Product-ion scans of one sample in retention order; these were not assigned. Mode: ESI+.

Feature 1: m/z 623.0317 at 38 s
393.9635, 205
413.9723, 115
415.9666, 122
455.9830, 174
475.9897, 193
477.9861, 316
540.0040, 819
541.0062, 99
558.0154, 287
623.0317, 999

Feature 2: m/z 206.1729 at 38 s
117.0430, 121
118.0505, 309
134.0714, 487
135.0794, 652
136.0839, 58
148.0893, 42
150.0442, 999
151.0479, 88
206.1725, 888

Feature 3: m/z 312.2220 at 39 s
94.0348, 230
163.0920, 59
203.1252, 74
219.1575, 999
220.1613, 177

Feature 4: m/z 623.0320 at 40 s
393.9642, 181
413.9703, 126
415.9668, 100
455.9829, 151
475.9899, 194
477.9860, 320
540.0042, 877
541.0068, 108
558.0154, 274
623.0318, 999

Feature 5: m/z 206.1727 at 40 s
117.0428, 159
118.0503, 273
125.0220, 44
134.0720, 502
135.0793, 785
150.0448, 984
151.0481, 108
206.1723, 999

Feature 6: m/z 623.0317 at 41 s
331.9448, 106
393.9640, 195
413.9725, 130
415.9680, 115
455.9832, 171
475.9904, 191
477.9861, 353
540.0042, 895
558.0155, 276
623.0317, 999

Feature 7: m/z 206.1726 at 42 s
117.0430, 125
118.0506, 239
120.0554, 44
134.0718, 443
135.0792, 536
136.0815, 46
150.0445, 939
151.0490, 77
206.1723, 999

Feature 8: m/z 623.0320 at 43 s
331.9446, 108
393.9641, 199
413.9710, 124
415.9676, 125
455.9824, 183
475.9896, 183
477.9851, 323
540.0040, 851
558.0156, 288
623.0319, 999

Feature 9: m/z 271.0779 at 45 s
59.9551, 109
72.0104, 53
87.9901, 999
89.9909, 62
100.0479, 61
116.0257, 593

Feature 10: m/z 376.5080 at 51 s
130.9749, 236
133.9450, 326
148.9859, 209
209.1084, 909
210.1099, 206
292.1915, 625
293.1746, 673
302.1740, 999
303.1777, 410
314.1304, 242

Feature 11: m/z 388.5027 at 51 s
83.0175, 125
149.0004, 308
174.9952, 992
193.0046, 126
227.0309, 114
231.0633, 232
275.0562, 270
331.1204, 999
332.1231, 219
386.2592, 156

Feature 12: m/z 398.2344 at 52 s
113.9364, 32
115.9318, 157
116.9358, 34
131.9507, 38
133.9460, 170
151.9574, 62
248.9654, 29
353.9464, 39
371.9655, 28
398.2343, 999

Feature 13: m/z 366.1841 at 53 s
87.9912, 147
116.0260, 400
148.0020, 999
149.0027, 51
150.0000, 115
366.1833, 293

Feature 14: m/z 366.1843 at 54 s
72.0478, 44
87.9907, 180
116.0257, 439
148.0018, 999
149.0042, 64
149.9976, 117
366.1847, 321

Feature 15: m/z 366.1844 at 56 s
87.9904, 151
116.0255, 314
148.0011, 999
149.0054, 112
149.9975, 102
366.1843, 278

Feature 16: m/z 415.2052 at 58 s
91.0229, 61
107.0588, 117
119.0586, 999
120.0626, 101
135.0559, 143
136.0587, 40

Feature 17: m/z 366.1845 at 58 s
87.9912, 280
116.0264, 512
117.0315, 52
148.0013, 999
149.0025, 149
149.9984, 143
284.2847, 72
366.1829, 462

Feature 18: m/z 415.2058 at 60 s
91.0248, 43
107.0575, 82
119.0592, 999
120.0630, 125
129.0285, 41
135.0568, 167

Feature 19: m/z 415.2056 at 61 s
107.0579, 101
119.0592, 999
120.0616, 85
135.0562, 197
148.9881, 54
413.2555, 70

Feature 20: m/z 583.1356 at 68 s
87.9908, 41
116.0257, 342
303.0514, 999
304.0542, 139
305.0475, 117

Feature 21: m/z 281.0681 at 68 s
59.9558, 58
72.0488, 46
87.9903, 712
100.0478, 45
116.0261, 790
117.0293, 48
148.0021, 999
148.9993, 62
149.9974, 56

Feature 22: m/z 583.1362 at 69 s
87.9906, 66
116.0259, 452
186.9902, 67
303.0526, 999
304.0553, 134
305.0479, 113

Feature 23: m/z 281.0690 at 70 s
72.0107, 43
76.9192, 50
87.9903, 684
100.0465, 90
116.0258, 675
117.0236, 43
118.0224, 66
148.0013, 999
149.0054, 48
149.9982, 113

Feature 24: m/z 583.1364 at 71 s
116.0257, 408
303.0517, 999
304.0541, 122
305.0490, 106

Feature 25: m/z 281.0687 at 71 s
59.9542, 87
76.9193, 40
87.9906, 807
100.0475, 47
104.0220, 46
116.0254, 705
117.0282, 60
148.0016, 999
149.0053, 73
149.9982, 68

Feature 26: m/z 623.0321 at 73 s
393.9637, 161
413.9717, 99
415.9667, 111
455.9834, 128
475.9897, 159
477.9856, 286
540.0046, 748
541.0056, 92
558.0154, 241
623.0320, 999

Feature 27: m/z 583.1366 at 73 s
87.9888, 66
116.0258, 416
303.0515, 999
304.0543, 155
305.0504, 106
558.0181, 46

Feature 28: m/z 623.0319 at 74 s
331.9438, 113
393.9637, 205
413.9719, 140
415.9680, 126
455.9822, 173
475.9898, 191
477.9856, 359
540.0039, 877
558.0155, 292
623.0317, 999

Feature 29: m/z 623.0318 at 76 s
331.9441, 129
393.9641, 213
413.9713, 134
415.9677, 135
455.9837, 192
475.9908, 221
477.9852, 322
540.0040, 887
558.0150, 286
623.0320, 999

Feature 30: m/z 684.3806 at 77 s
156.0793, 101
164.0857, 237
248.1137, 999
249.1170, 134
276.1104, 978
277.1151, 258
403.2172, 635
404.2180, 144
530.3207, 304
531.3218, 111

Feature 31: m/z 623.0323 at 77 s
331.9444, 110
393.9631, 192
413.9712, 115
415.9672, 113
455.9827, 173
475.9906, 191
477.9855, 320
540.0042, 877
558.0157, 290
623.0322, 999

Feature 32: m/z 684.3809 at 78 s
156.0792, 64
164.0860, 238
248.1145, 903
249.1180, 131
276.1107, 999
277.1129, 201
403.2162, 589
404.2188, 176
530.3194, 240
531.3236, 115

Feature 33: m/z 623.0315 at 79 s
331.9444, 99
393.9637, 199
413.9714, 138
415.9669, 126
455.9837, 168
475.9901, 195
477.9858, 328
540.0042, 823
558.0151, 280
623.0316, 999

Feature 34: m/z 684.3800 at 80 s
156.0795, 86
164.0856, 241
248.1137, 999
249.1183, 98
276.1107, 970
277.1152, 170
403.2169, 621
404.2183, 120
530.3210, 224
531.3223, 128

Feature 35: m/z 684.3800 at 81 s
156.0799, 82
164.0856, 248
248.1138, 839
249.1190, 137
276.1103, 999
277.1129, 121
403.2149, 583
404.2186, 183
530.3207, 198
531.3245, 75

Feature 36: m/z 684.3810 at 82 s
156.0798, 100
164.0850, 274
248.1131, 999
249.1170, 165
276.1100, 938
277.1120, 158
403.2160, 636
404.2190, 173
530.3188, 296
531.3255, 86

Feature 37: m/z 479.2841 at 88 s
185.1080, 20
343.1889, 190
344.1895, 27
479.2834, 999

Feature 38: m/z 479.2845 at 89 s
168.0809, 25
311.1772, 19
343.1887, 339
344.1985, 42
479.2841, 999

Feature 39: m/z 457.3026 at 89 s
136.0514, 541
153.0800, 163
168.0811, 999
169.0845, 120
185.1091, 483
186.1125, 57
289.1796, 48
321.2068, 536
322.2112, 84

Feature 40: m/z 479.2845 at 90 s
153.0723, 24
221.1013, 22
311.1796, 31
343.1904, 245
344.1954, 45
477.2661, 41
479.2841, 999

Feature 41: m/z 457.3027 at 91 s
67.0206, 50
136.0508, 424
137.0549, 70
153.0812, 118
168.0804, 999
169.0841, 182
185.1092, 598
186.1108, 90
321.2065, 492
322.2072, 132

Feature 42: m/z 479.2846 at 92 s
343.1890, 244
344.1861, 71
477.2708, 39
479.2842, 999

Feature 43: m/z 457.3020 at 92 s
95.0567, 59
109.0734, 80
136.0503, 328
153.0776, 92
168.0811, 999
169.0842, 80
185.1087, 512
186.1095, 46
321.2066, 328
322.2117, 93

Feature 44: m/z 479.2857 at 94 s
264.9785, 25
343.1906, 239
344.1932, 31
479.2843, 999

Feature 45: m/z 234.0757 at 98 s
103.0274, 103
131.0224, 74
178.0567, 94
179.0645, 143
180.0598, 83
204.0628, 95
205.0722, 118
206.0779, 719
216.0658, 53
234.0752, 999

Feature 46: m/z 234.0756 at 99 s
128.0228, 161
178.0551, 155
179.0672, 208
180.0605, 119
204.0630, 170
205.0706, 139
206.0781, 852
207.0807, 157
217.0705, 144
234.0754, 999

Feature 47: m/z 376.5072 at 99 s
130.9769, 121
148.9893, 53
166.9972, 50
255.2175, 999
256.2211, 215
313.1957, 43
331.2034, 59
374.3165, 123

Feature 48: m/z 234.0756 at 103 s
128.0230, 121
131.0228, 109
178.0568, 100
179.0643, 146
180.0623, 120
204.0611, 179
206.0787, 704
207.0806, 111
217.0710, 106
234.0758, 999

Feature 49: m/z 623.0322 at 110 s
393.9639, 192
413.9705, 126
415.9669, 113
455.9830, 166
475.9905, 197
477.9852, 300
540.0041, 847
541.0061, 103
558.0157, 277
623.0317, 999

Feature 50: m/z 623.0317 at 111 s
331.9445, 97
393.9638, 194
413.9712, 120
415.9666, 132
455.9832, 161
475.9899, 181
477.9866, 319
540.0041, 879
558.0156, 268
623.0316, 999

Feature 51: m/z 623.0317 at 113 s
331.9443, 120
393.9641, 226
413.9710, 130
415.9670, 131
455.9829, 194
475.9902, 213
477.9859, 332
540.0043, 917
558.0156, 288
623.0317, 999

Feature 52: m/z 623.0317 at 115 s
331.9439, 108
393.9641, 185
413.9706, 131
415.9660, 111
455.9837, 161
475.9897, 200
477.9855, 347
540.0040, 846
558.0150, 297
623.0312, 999

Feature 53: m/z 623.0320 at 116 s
331.9447, 110
393.9639, 207
413.9711, 131
415.9669, 129
455.9829, 191
475.9906, 208
477.9850, 335
540.0040, 898
558.0151, 303
623.0315, 999

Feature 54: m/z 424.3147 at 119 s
130.9774, 65
353.2285, 188
354.2288, 80
367.2089, 55
424.3156, 999

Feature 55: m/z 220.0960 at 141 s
65.0040, 82
92.0196, 338
115.0270, 390
128.0361, 829
142.0402, 141
143.0490, 999
144.0531, 77
204.0648, 133
205.0689, 86
220.0946, 655

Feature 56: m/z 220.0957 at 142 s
92.0192, 333
115.0267, 410
128.0364, 852
142.0412, 203
143.0489, 999
144.0528, 85
203.0671, 85
205.0700, 134
218.0785, 83
220.0948, 599

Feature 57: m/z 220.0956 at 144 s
92.0192, 284
115.0271, 433
128.0363, 740
142.0406, 232
143.0492, 999
203.0659, 75
204.0636, 123
205.0701, 93
218.0807, 76
220.0950, 540

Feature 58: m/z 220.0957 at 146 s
92.0187, 279
115.0274, 411
128.0365, 632
142.0406, 167
143.0489, 999
202.0623, 76
204.0656, 182
205.0694, 108
218.0804, 81
220.0955, 564

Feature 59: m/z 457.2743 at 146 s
136.0508, 52
153.0800, 47
168.0809, 156
185.1116, 44
321.2066, 45
455.3435, 48
457.2745, 999

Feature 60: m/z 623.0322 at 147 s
331.9447, 99
393.9646, 184
413.9718, 126
415.9670, 117
455.9834, 159
475.9904, 189
477.9858, 321
540.0047, 862
558.0153, 275
623.0316, 999

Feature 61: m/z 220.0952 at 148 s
92.0195, 330
115.0273, 441
128.0363, 804
142.0409, 260
143.0491, 999
203.0667, 113
204.0642, 143
205.0701, 153
218.0797, 118
220.0949, 791

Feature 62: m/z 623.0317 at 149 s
331.9449, 121
393.9645, 213
413.9718, 134
415.9666, 120
455.9835, 166
475.9900, 198
477.9860, 361
540.0040, 896
558.0148, 311
623.0316, 999

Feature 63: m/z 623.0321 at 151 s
393.9641, 200
413.9712, 120
415.9665, 124
455.9822, 159
475.9895, 194
477.9859, 317
540.0040, 871
541.0063, 105
558.0153, 285
623.0320, 999

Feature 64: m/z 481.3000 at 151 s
123.0141, 49
343.1893, 118
345.2067, 150
479.2717, 59
481.3008, 999

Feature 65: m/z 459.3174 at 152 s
136.0522, 362
137.0542, 109
153.0792, 83
168.0809, 621
185.1103, 327
321.2097, 132
323.2227, 178
324.2256, 55
457.2729, 999

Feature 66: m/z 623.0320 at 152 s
331.9445, 120
393.9643, 200
413.9715, 118
415.9675, 118
455.9829, 168
475.9908, 210
477.9861, 358
540.0042, 861
558.0159, 296
623.0318, 999

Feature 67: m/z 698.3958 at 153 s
99.0146, 200
164.0855, 999
165.0876, 128
262.1298, 104
290.1270, 935
291.1288, 187
417.2324, 192
418.2336, 49

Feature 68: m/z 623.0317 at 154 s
331.9449, 104
393.9642, 188
413.9717, 117
415.9673, 130
455.9820, 153
475.9905, 191
477.9856, 326
540.0036, 842
558.0150, 287
623.0315, 999

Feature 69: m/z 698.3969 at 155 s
99.0145, 210
164.0856, 999
165.0876, 92
262.1302, 114
290.1272, 996
291.1304, 189
417.2323, 200
418.2355, 49

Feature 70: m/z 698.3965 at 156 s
99.0148, 178
164.0856, 999
165.0884, 111
262.1310, 140
290.1270, 984
291.1317, 178
417.2323, 219

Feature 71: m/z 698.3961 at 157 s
99.0150, 202
164.0853, 999
165.0890, 116
224.1493, 41
262.1314, 115
290.1269, 982
291.1301, 164
417.2315, 216

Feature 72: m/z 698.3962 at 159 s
99.0145, 243
164.0853, 965
165.0890, 107
262.1289, 119
290.1264, 999
291.1312, 236
417.2318, 193

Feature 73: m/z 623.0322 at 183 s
331.9440, 115
393.9644, 222
413.9710, 141
415.9669, 125
455.9830, 179
475.9900, 215
477.9859, 360
540.0043, 946
558.0161, 295
623.0316, 999

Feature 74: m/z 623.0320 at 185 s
393.9642, 218
413.9707, 128
415.9674, 136
455.9828, 176
475.9903, 200
477.9860, 334
540.0045, 911
541.0065, 104
558.0152, 306
623.0322, 999

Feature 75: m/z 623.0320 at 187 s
331.9445, 114
393.9646, 197
413.9714, 139
415.9669, 121
455.9824, 181
475.9897, 190
477.9861, 365
540.0040, 911
558.0150, 287
623.0317, 999

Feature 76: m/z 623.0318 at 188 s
331.9442, 112
393.9634, 201
413.9715, 152
415.9668, 122
455.9823, 176
475.9891, 206
477.9856, 324
540.0041, 885
558.0152, 291
623.0321, 999

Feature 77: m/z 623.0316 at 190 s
331.9449, 132
393.9634, 221
413.9715, 156
415.9669, 145
455.9837, 192
475.9904, 222
477.9865, 346
540.0042, 946
558.0153, 306
623.0319, 999

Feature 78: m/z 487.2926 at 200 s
263.0335, 416
264.0350, 102
319.0999, 745
320.1023, 167
375.1630, 999
376.1671, 257
431.2325, 129
432.2328, 55

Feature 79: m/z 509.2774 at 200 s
453.2095, 103
454.2148, 41
507.3227, 40
509.2764, 999

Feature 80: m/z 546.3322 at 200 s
263.0379, 49
319.1003, 364
320.1031, 95
375.1651, 999
376.1703, 224
431.2306, 426
432.2358, 95
487.2959, 124
509.2799, 175

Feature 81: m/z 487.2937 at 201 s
263.0333, 415
264.0384, 61
319.0996, 633
320.1041, 135
375.1641, 999
376.1691, 287
431.2306, 98

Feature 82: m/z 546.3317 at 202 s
263.0330, 134
319.0998, 364
320.1040, 84
375.1645, 999
376.1692, 245
377.1699, 56
431.2310, 280
432.2297, 116
487.2988, 91
509.2766, 248

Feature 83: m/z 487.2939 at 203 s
263.0338, 483
264.0367, 92
319.0999, 802
320.1035, 116
375.1650, 999
376.1686, 238
393.1730, 46
431.2280, 77

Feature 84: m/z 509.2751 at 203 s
161.0736, 46
178.1036, 115
453.2104, 117
454.2103, 51
507.3268, 25
509.2768, 999

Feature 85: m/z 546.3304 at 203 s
263.0329, 115
319.0980, 333
320.1035, 70
375.1646, 999
376.1676, 205
377.1648, 45
431.2288, 365
432.2342, 97
487.2895, 125
509.2776, 261

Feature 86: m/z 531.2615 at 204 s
156.0803, 57
164.0877, 58
319.1022, 77
375.1644, 131
376.1712, 64
431.2353, 98
442.2904, 153
443.2888, 69
531.2601, 999

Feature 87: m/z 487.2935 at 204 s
263.0333, 530
264.0383, 41
281.0446, 41
319.0992, 855
320.1036, 245
337.1116, 58
375.1651, 999
376.1675, 275
377.1672, 53
431.2262, 86

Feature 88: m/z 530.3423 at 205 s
128.0826, 15
156.0784, 18
201.0191, 10
311.2844, 11
375.1641, 21
428.2825, 11
442.2921, 75
443.2876, 34
500.3338, 15
530.3439, 999

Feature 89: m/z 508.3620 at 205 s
150.1055, 106
161.0726, 332
178.1028, 999
179.1047, 157
266.1638, 368
267.1665, 92
356.2471, 93
444.3063, 293
445.3096, 99
476.3345, 474

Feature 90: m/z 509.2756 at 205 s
161.0741, 346
178.1026, 613
266.1630, 457
267.1633, 139
356.2495, 185
444.3072, 431
445.3100, 145
476.3344, 999
477.3369, 178
509.2757, 791

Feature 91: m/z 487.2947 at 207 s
263.0334, 390
264.0385, 67
319.1010, 829
320.0999, 109
375.1647, 999
376.1685, 230
377.1698, 75
431.2334, 55
484.3211, 45

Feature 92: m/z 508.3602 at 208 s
122.0332, 163
133.0760, 103
161.0746, 371
178.1027, 999
179.1044, 181
266.1623, 366
267.1636, 89
356.2502, 138
444.3045, 242
476.3305, 360

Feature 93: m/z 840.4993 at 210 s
156.0798, 532
213.1442, 283
270.1941, 236
359.1356, 298
397.3003, 999
398.3048, 371
444.1920, 712
445.1937, 276
571.2944, 371
840.5003, 270

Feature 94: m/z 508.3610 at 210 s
161.0732, 203
178.1028, 999
179.1056, 114
196.1137, 81
266.1606, 330
356.2509, 202
444.3065, 257
453.2073, 85
476.3365, 329
477.3366, 83

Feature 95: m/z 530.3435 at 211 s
375.1645, 10
410.2583, 8
428.2721, 10
442.2887, 84
443.2915, 19
444.3050, 8
460.3038, 9
500.3274, 15
530.3429, 999

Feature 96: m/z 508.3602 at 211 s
161.0734, 271
178.1020, 999
179.0858, 159
179.1068, 108
196.1161, 83
266.1608, 392
357.2556, 71
444.3051, 206
453.2152, 154
476.3351, 261

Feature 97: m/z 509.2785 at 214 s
178.1018, 51
453.2129, 171
509.2780, 999

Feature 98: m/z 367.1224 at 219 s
116.0278, 99
148.0008, 327
149.0047, 49
218.0812, 183
219.0876, 999
220.0906, 113
261.0560, 59
284.2972, 58

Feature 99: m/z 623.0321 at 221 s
393.9644, 215
413.9706, 133
415.9668, 132
455.9822, 167
475.9897, 195
477.9857, 337
540.0042, 917
541.0063, 114
558.0153, 285
623.0323, 999

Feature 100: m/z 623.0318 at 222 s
393.9647, 179
413.9700, 131
415.9664, 117
455.9831, 160
475.9897, 193
477.9854, 338
540.0046, 902
541.0065, 109
558.0161, 291
623.0317, 999

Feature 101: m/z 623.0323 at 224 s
331.9436, 116
393.9648, 214
413.9706, 157
415.9662, 131
455.9833, 207
475.9900, 221
477.9859, 360
540.0045, 925
558.0154, 326
623.0322, 999

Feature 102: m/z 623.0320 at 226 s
393.9640, 194
413.9710, 116
415.9674, 127
455.9834, 179
475.9904, 192
477.9855, 322
540.0043, 883
541.0071, 101
558.0159, 322
623.0320, 999

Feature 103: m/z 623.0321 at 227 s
331.9446, 110
393.9648, 204
413.9712, 141
415.9671, 128
455.9829, 182
475.9898, 237
477.9858, 343
540.0045, 871
558.0161, 300
623.0317, 999

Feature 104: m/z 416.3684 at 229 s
88.0450, 61
114.0658, 46
132.0779, 448
150.0898, 64
297.2693, 51
311.2839, 999
312.2888, 183
416.3659, 222

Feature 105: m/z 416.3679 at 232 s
70.0313, 83
132.0768, 919
133.0819, 107
311.2831, 999
312.2893, 159
416.3647, 355

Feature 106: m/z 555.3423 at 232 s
484.2549, 37
516.2458, 48
555.3414, 999

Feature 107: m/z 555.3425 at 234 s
169.0676, 14
483.2473, 23
516.2510, 32
555.3430, 999

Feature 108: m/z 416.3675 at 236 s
114.0623, 48
132.0776, 811
133.0795, 51
150.0900, 106
311.2833, 999
312.2855, 290
416.3666, 273

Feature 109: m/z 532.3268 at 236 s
102.0619, 172
243.1586, 94
311.2837, 999
312.2860, 178
313.2857, 64
336.2142, 42
408.3373, 74
409.3422, 54
532.3251, 200

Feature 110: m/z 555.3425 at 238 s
516.2497, 45
555.3427, 999

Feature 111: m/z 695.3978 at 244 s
279.1479, 36
297.1615, 12
439.2249, 102
440.2337, 45
521.3027, 34
695.3967, 999

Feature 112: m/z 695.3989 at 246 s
265.1253, 11
279.1458, 37
280.1438, 7
312.2894, 7
413.2667, 9
439.2258, 145
440.2319, 34
521.3092, 16
693.3802, 9
695.3994, 999

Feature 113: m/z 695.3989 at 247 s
183.0404, 6
265.1265, 11
279.1451, 35
280.1454, 8
439.2252, 150
440.2288, 35
521.3048, 23
522.3099, 14
695.3993, 999

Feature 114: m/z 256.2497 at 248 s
74.0262, 18
88.0450, 89
102.0621, 134
116.0795, 30
200.1807, 18
256.2497, 999

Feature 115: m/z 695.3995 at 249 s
279.1472, 41
280.1472, 14
311.2841, 13
439.2253, 115
440.2286, 41
521.3113, 17
522.3198, 13
695.3993, 999

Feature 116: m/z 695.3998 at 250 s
265.1289, 26
279.1422, 58
311.2843, 20
439.2263, 124
440.2268, 26
521.3087, 28
695.3987, 999

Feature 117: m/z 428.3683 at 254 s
311.2839, 999
312.2878, 217
367.2126, 43
428.3702, 118

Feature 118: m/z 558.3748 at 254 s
428.2715, 43
442.3006, 44
558.3744, 999

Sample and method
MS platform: impact HD
Sample: run type: pooled QC
Dataset: Moorena bouillonii extracts
Keywords: Cyanobacterium, Moorena bouillonii
